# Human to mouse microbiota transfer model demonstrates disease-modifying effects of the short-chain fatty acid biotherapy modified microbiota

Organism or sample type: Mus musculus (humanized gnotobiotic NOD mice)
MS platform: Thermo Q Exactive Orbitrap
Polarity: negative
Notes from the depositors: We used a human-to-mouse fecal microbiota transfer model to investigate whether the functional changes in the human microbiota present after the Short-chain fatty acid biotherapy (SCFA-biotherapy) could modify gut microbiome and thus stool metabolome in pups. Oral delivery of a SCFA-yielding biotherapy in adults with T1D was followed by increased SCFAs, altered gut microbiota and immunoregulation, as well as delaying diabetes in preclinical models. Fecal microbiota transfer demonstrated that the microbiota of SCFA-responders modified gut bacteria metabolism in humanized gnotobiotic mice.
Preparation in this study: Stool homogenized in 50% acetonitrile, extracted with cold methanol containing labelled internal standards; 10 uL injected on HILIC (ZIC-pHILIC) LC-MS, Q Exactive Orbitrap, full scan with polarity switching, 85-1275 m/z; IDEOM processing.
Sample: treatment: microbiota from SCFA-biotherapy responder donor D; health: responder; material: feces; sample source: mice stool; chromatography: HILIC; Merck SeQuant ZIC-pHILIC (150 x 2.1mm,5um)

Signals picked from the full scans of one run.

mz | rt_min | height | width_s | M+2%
483.314 | 5.02 | 6.1e5 | 21 | -
399.166 | 5.02 | 5.1e5 | 15 | -
364.141 | 5.02 | 4.6e5 | 10 | -
258.080 | 5.02 | 4.4e5 | 8 | -
257.103 | 5.02 | 4.4e5 | 17 | -
504.341 | 5.02 | 4.1e5 | 33 | -
293.151 | 5.04 | 1.3e6 | 27 | -
209.155 | 5.04 | 4.7e5 | 17 | -
320.078 | 5.04 | 4.5e5 | 5 | -
283.131 | 5.04 | 4.0e5 | 46 | -
271.131 | 5.04 | 3.5e5 | 30 | -
215.140 | 5.05 | 7.9e5 | 23 | -
285.110 | 5.05 | 6.4e5 | 25 | -
465.303 | 5.05 | 5.6e5 | 15 | -
179.070 | 5.05 | 5.4e5 | 20 | -
486.330 | 5.05 | 4.1e5 | 31 | -
87.009 | 5.05 | 3.1e5 | 80 | -
365.135 | 5.07 | 1.5e6 | 23 | -
208.062 | 5.07 | 1.0e6 | 25 | -
270.098 | 5.07 | 7.7e5 | 37 | -
337.141 | 5.07 | 5.8e5 | 6 | -
186.114 | 5.07 | 5.5e5 | 27 | -
158.095 | 5.07 | 4.7e5 | 13 | -
640.159 | 5.07 | 4.7e5 | 20 | -
316.152 | 5.07 | 4.7e5 | 12 | -
96.970 | 5.07 | 4.4e5 | 52 | -
230.139 | 5.07 | 4.4e5 | 14 | -
261.135 | 5.07 | 4.3e5 | 5 | -
125.061 | 5.07 | 4.1e5 | 8 | -
426.160 | 5.08 | 7.6e5 | 16 | -
545.129 | 5.08 | 7.4e5 | 19 | -
212.093 | 5.08 | 7.1e5 | 22 | -
568.303 | 5.08 | 6.0e5 | 20 | -
512.269 | 5.08 | 5.4e5 | 29 | -
375.292 | 5.08 | 4.7e5 | 5 | -
300.108 | 5.08 | 4.1e5 | 35 | -
243.223 | 5.08 | 3.9e5 | 7 | -
355.162 | 5.10 | 9.1e5 | 20 | -
269.103 | 5.10 | 6.9e5 | 25 | -
364.104 | 5.10 | 4.7e5 | 23 | -
